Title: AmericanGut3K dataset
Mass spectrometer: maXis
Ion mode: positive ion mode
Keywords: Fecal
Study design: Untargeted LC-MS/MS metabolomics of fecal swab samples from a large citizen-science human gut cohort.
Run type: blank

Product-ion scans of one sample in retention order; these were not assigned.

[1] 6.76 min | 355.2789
75.0244: 41; 93.0311: 38; 95.0160: 49; 97.0345: 39; 100.0609: 36; 103.0532: 45; 113.0268: 101; 113.0791: 56; 114.0746: 34; 127.9062: 53; 147.0839: 73; 169.1342: 51; 219.8762: 56; 231.0488: 43; 285.2625: 60; 303.1583: 41; 304.7178: 103; 311.1871: 58; 312.9901: 41; 331.3078: 66; 332.3010: 101; 336.2498: 39; 339.1671: 30; 355.2798: 999

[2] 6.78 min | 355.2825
75.0267: 47; 125.1321: 37; 135.0848: 20; 147.0835: 21; 159.1190: 16; 161.1048: 19; 205.0995: 32; 212.0553: 37; 231.2101: 19; 236.9558: 23; 266.1109: 21; 295.2790: 20; 313.2827: 87; 314.2915: 19; 321.2424: 27; 330.8199: 17; 330.8799: 19; 331.3036: 122; 333.3083: 32; 339.2420: 27; 351.9926: 20; 353.0735: 25; 353.2270: 15; 355.2807: 999

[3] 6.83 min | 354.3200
75.0266: 106; 77.0073: 171; 103.0580: 130; 117.0687: 120; 128.0949: 97; 129.0723: 130; 147.0819: 204; 149.0928: 88; 185.8668: 88; 195.1470: 134; 231.1395: 120; 234.9820: 157; 261.0521: 125; 271.1144: 143; 283.2343: 92; 291.9425: 116; 295.2819: 120; 298.9440: 83; 313.3051: 250; 317.1854: 171; 319.3091: 143; 329.2880: 83; 331.3018: 999; 332.3088: 338; 334.3343: 102; 338.2651: 130; 349.3221: 208; 354.3215: 916

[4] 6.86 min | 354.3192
95.0154: 364; 96.0151: 250; 117.0704: 177; 131.0875: 239; 147.0804: 239; 192.8321: 250; 226.0839: 187; 255.1532: 187; 267.1635: 177; 277.2044: 219; 301.1039: 198; 310.1755: 166; 316.0446: 198; 326.8511: 229; 331.3009: 999; 332.2871: 520; 337.3044: 260; 354.3167: 739

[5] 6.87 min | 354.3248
75.0244: 103; 85.0464: 99; 98.9832: 95; 113.0793: 202; 121.0641: 82; 129.0718: 112; 144.0466: 108; 149.1030: 172; 153.0938: 129; 160.1105: 86; 164.9267: 90; 180.0696: 82; 219.8694: 77; 255.0804: 95; 294.0599: 121; 295.2280: 146; 297.1288: 82; 311.8197: 103; 313.2888: 202; 324.9137: 77; 331.3031: 999; 332.3087: 146; 335.2930: 116; 350.3134: 90

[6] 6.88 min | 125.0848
84.0427: 999; 85.0378: 789; 107.0608: 421; 108.0543: 736; 110.9890: 736

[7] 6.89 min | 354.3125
99.0575: 666; 101.0404: 490; 130.9735: 529; 131.0880: 705; 135.0891: 450; 264.0565: 411; 313.2915: 999; 331.3116: 901; 332.3074: 411; 336.8834: 627; 350.3110: 490

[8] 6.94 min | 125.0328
84.0403: 613; 85.0463: 709; 97.0729: 999

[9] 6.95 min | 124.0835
123.0416: 32; 123.0576: 32; 123.0901: 198; 124.0418: 34; 124.0850: 999

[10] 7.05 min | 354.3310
77.0051: 130; 79.0189: 77; 99.0605: 160; 101.0328: 77; 102.0302: 90; 125.1339: 87; 135.0862: 93; 139.1464: 70; 147.0853: 83; 148.0895: 80; 149.0968: 83; 150.1004: 67; 182.8864: 83; 188.0808: 67; 218.9664: 67; 251.2631: 83; 309.9023: 73; 311.1880: 87; 313.2961: 107; 331.2537: 70; 331.3005: 999; 332.3061: 456; 332.6583: 77; 333.3052: 110; 334.3927: 67; 338.3388: 143; 351.9813: 73; 352.2980: 73

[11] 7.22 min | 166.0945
83.0561: 68; 84.0442: 86; 124.0346: 48; 124.0882: 462; 125.0781: 106; 131.0524: 63; 152.9632: 55; 166.0982: 999

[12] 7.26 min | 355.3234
75.0266: 60; 77.0053: 235; 81.0682: 70; 89.0431: 60; 89.0680: 62; 95.0153: 108; 95.0370: 95; 97.1027: 70; 99.0614: 125; 113.0241: 97; 117.0721: 65; 131.0875: 114; 132.0943: 70; 135.0850: 57; 147.0813: 192; 177.1295: 57; 191.0001: 43; 313.2971: 130; 314.2836: 119; 315.2950: 54; 331.2998: 999; 332.3124: 200; 333.3029: 49; 352.3294: 79; 353.2752: 89

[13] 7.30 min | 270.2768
110.1049: 95; 158.1514: 78; 270.2791: 999

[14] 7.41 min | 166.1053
106.8798: 80; 124.0863: 999; 125.0882: 107; 138.0971: 92; 140.0790: 119; 142.9672: 84; 148.0831: 172; 151.0089: 73

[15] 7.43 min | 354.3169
75.0257: 92; 85.0986: 77; 95.0132: 187; 97.0998: 110; 99.0594: 94; 117.0724: 108; 125.0592: 55; 131.0837: 57; 147.0839: 189; 149.0996: 72; 161.1078: 57; 169.1402: 79; 246.2246: 46; 267.2327: 64; 286.2668: 46; 293.2304: 46; 295.2849: 90; 313.1862: 55; 313.2933: 167; 314.2909: 121; 331.3028: 999; 332.3035: 560; 335.2851: 55; 337.2805: 48; 338.3633: 119; 339.1589: 64; 349.2955: 77; 354.3212: 621

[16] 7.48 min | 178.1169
135.0359: 999

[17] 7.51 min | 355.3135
75.0240: 82; 83.0759: 103; 95.0159: 82; 99.0246: 75; 99.0607: 144; 103.0243: 113; 113.0782: 212; 117.0320: 65; 117.0710: 62; 129.0656: 68; 131.0870: 260; 132.9893: 92; 147.0842: 68; 149.0734: 79; 209.2053: 96; 213.1673: 65; 230.1379: 75; 251.1372: 89; 275.2476: 92; 311.3059: 123; 313.2838: 192; 314.2968: 335; 315.2884: 86; 331.3000: 999; 332.3008: 287; 333.3029: 72; 333.3379: 65; 349.3114: 301

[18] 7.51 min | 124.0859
123.0931: 107; 124.0349: 19; 124.0857: 999

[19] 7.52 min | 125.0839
83.0601: 187; 84.0551: 112; 108.0549: 87; 125.0826: 999

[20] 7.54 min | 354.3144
75.0248: 50; 77.0044: 122; 93.0344: 49; 95.0145: 68; 107.0493: 47; 113.0797: 60; 117.0696: 52; 121.0630: 41; 125.1281: 70; 131.0930: 124; 143.0881: 83; 148.0898: 52; 153.1590: 45; 190.9016: 43; 253.1487: 101; 258.8848: 45; 276.2249: 43; 313.2164: 45; 313.2899: 136; 314.3024: 128; 330.3088: 43; 331.3034: 999; 331.8508: 54; 332.3038: 198; 333.2946: 72; 338.3449: 49; 349.3049: 95; 354.3152: 502

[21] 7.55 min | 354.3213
75.0266: 60; 77.0067: 148; 97.0467: 87; 99.0578: 124; 106.0830: 124; 113.0252: 78; 117.0700: 181; 118.0705: 78; 127.0916: 72; 129.0713: 63; 133.0889: 69; 135.0778: 60; 145.1041: 94; 147.0844: 136; 153.1059: 51; 172.0608: 100; 285.2700: 63; 292.1418: 69; 293.2410: 97; 295.2869: 97; 296.2812: 60; 312.2750: 63; 313.2924: 235; 314.3104: 51; 331.3034: 999; 332.2988: 284; 349.3012: 63; 354.3187: 782

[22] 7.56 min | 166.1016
84.0456: 33; 96.1288: 50; 108.0580: 38; 124.0635: 43; 124.0876: 675; 125.0690: 45; 125.0886: 27; 126.0612: 101; 126.1340: 43; 142.9657: 36; 148.0871: 34; 150.0653: 36; 166.0977: 999

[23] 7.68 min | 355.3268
85.1021: 68; 95.0153: 82; 95.0886: 145; 99.0609: 194; 113.0260: 66; 113.0796: 142; 117.0731: 57; 121.0699: 101; 124.0878: 74; 125.1305: 74; 131.0880: 57; 147.0875: 123; 168.0285: 60; 227.2163: 101; 253.1397: 82; 267.2021: 71; 287.8069: 66; 294.6971: 79; 303.8119: 63; 313.1327: 66; 313.2921: 307; 331.2999: 999; 332.3055: 167; 333.3103: 63; 349.3166: 96; 350.3050: 85; 353.2785: 107; 355.3252: 60

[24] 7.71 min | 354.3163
75.0252: 197; 77.0044: 290; 85.0462: 94; 89.0428: 100; 93.0371: 72; 95.0107: 115; 96.0194: 78; 97.0481: 100; 97.0987: 78; 99.0615: 337; 111.0634: 81; 117.0738: 69; 127.0925: 81; 141.1078: 103; 150.1011: 62; 161.0975: 62; 165.8756: 128; 181.1443: 59; 214.0578: 75; 244.1428: 75; 275.2318: 75; 295.2859: 78; 313.2896: 365; 314.3150: 125; 331.3010: 999; 333.3302: 144; 349.2904: 62; 354.3196: 365

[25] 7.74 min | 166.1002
124.0855: 999; 125.0690: 48; 125.0885: 183; 148.0862: 52; 149.0790: 41

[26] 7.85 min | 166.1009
109.0602: 76; 123.0678: 51; 124.0857: 579; 125.0772: 84; 132.9580: 38; 142.9663: 112; 148.0836: 59; 149.0703: 34; 152.0598: 66; 166.0984: 999

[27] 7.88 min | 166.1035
84.0444: 95; 94.9824: 118; 123.0797: 65; 123.0946: 118; 124.0854: 999; 125.0666: 104; 126.1286: 62; 148.0833: 78; 151.0111: 62

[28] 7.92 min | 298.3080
155.9737: 863; 175.1577: 999; 221.8964: 863; 239.0876: 772; 257.2457: 863; 279.2047: 954; 296.2803: 818

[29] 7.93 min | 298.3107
133.0972: 92; 139.1467: 111; 222.1910: 62; 225.0442: 57; 227.1829: 62; 231.0978: 68; 256.9017: 43; 298.3074: 999

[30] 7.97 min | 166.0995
85.0431: 94; 105.0672: 112; 107.0582: 79; 122.0721: 72; 124.0861: 999; 125.0645: 133; 126.0625: 126; 137.0742: 76; 142.9655: 126; 150.0613: 76; 151.0079: 94

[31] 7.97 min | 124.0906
83.0584: 999

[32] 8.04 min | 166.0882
124.0851: 999; 124.1468: 66; 125.0910: 83; 136.0132: 71; 142.9683: 51

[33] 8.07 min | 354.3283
75.0246: 99; 77.0035: 188; 79.0199: 53; 89.0432: 59; 99.0283: 99; 99.0581: 63; 111.0604: 51; 117.0717: 158; 121.0679: 89; 129.0734: 55; 131.0970: 72; 132.0866: 63; 139.0849: 57; 147.0807: 57; 170.1021: 40; 213.1643: 59; 253.2831: 38; 256.1968: 38; 275.2266: 48; 310.3067: 40; 313.2944: 318; 314.2947: 156; 323.8142: 44; 331.3004: 999; 332.3077: 103; 338.3484: 93; 349.3016: 61

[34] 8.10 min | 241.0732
109.0998: 999; 134.0893: 605; 165.1576: 726; 191.0001: 908

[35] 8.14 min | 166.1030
83.0597: 66; 84.0425: 49; 124.0853: 999; 125.0799: 151; 148.0880: 63; 149.0858: 78; 149.1068: 40

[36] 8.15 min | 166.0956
84.0407: 39; 124.0847: 825; 125.0659: 35; 125.0891: 110; 150.1256: 37; 166.0988: 999

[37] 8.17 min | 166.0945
83.0599: 43; 84.0382: 22; 85.0367: 31; 85.9447: 33; 121.0781: 19; 123.0750: 30; 124.0853: 664; 125.0706: 111; 125.0874: 61; 125.9618: 24; 127.0589: 30; 148.0885: 56; 149.0906: 20; 150.0144: 27; 150.0460: 22; 166.0964: 999

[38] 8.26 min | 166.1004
124.0877: 999; 125.0884: 244; 138.0798: 102; 148.0883: 298; 150.8704: 82

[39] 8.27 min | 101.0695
100.0757: 207; 100.1130: 45; 101.0687: 999

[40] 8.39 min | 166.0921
84.0418: 53; 124.0866: 999; 125.0745: 183

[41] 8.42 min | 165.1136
83.0603: 121; 84.0453: 107; 124.0524: 111; 124.0849: 999; 125.0662: 80; 125.0896: 118; 148.0937: 114; 165.1113: 954

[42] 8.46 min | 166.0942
84.0434: 30; 107.0597: 26; 124.0860: 628; 125.0873: 128; 126.0714: 23; 146.9083: 43; 166.0970: 999

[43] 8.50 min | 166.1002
123.0946: 35; 124.0875: 824; 125.0701: 26; 125.0864: 57; 148.0888: 69; 149.0730: 92; 150.0625: 26; 166.0969: 999

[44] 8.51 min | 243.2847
85.1008: 445; 86.1051: 507; 157.0800: 226; 171.1113: 148; 233.9156: 156; 240.7615: 148; 243.2873: 999

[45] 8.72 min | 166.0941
76.9278: 27; 84.0430: 102; 96.0433: 31; 122.0680: 34; 124.0863: 850; 125.0706: 40; 147.0412: 24; 148.0867: 23; 149.0806: 42; 149.0954: 61; 151.0073: 31; 166.0971: 999

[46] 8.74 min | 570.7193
84.0420: 137; 88.0433: 155; 107.9494: 113; 109.0805: 149; 124.1222: 137; 152.0072: 125; 157.0982: 125; 169.0286: 119; 186.1202: 143; 201.1237: 208; 210.0829: 214; 232.0645: 190; 263.8334: 178; 284.2913: 238; 301.3102: 119; 310.3211: 119; 329.3415: 167; 343.9920: 232; 351.2206: 167; 368.9924: 113; 389.2469: 143; 445.2720: 125; 555.7760: 214; 568.5767: 107; 569.1727: 101; 570.7205: 999

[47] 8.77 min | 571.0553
101.0945: 57; 149.1342: 64; 150.0464: 62; 178.1183: 54; 186.1186: 98; 207.1146: 84; 215.1499: 101; 245.8227: 47; 282.2761: 101; 288.1332: 42; 299.3058: 49; 310.3073: 57; 310.3275: 54; 311.3059: 47; 371.2240: 54; 374.9611: 49; 376.2413: 54; 403.7645: 47; 424.7198: 52; 438.2791: 74; 447.3019: 49; 523.4927: 54; 551.4467: 91; 553.3964: 66; 567.5594: 44; 567.8633: 54; 569.2723: 49; 571.0502: 999

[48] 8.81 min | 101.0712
100.0757: 70; 100.0986: 35; 101.0694: 999

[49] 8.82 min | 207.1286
104.0418: 88; 124.0808: 156; 148.0855: 107; 149.0902: 137; 150.0634: 214; 162.1004: 102; 165.1132: 999; 166.1005: 195; 167.1542: 122; 168.0515: 83; 178.0989: 122

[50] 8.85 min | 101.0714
100.0760: 304; 100.1090: 34; 101.0700: 999

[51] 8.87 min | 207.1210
83.0594: 66; 85.0499: 52; 148.0822: 187; 149.0795: 109; 149.1012: 86; 150.0657: 109; 161.1001: 132; 163.0974: 69; 163.1176: 69; 165.1133: 685; 207.1223: 999
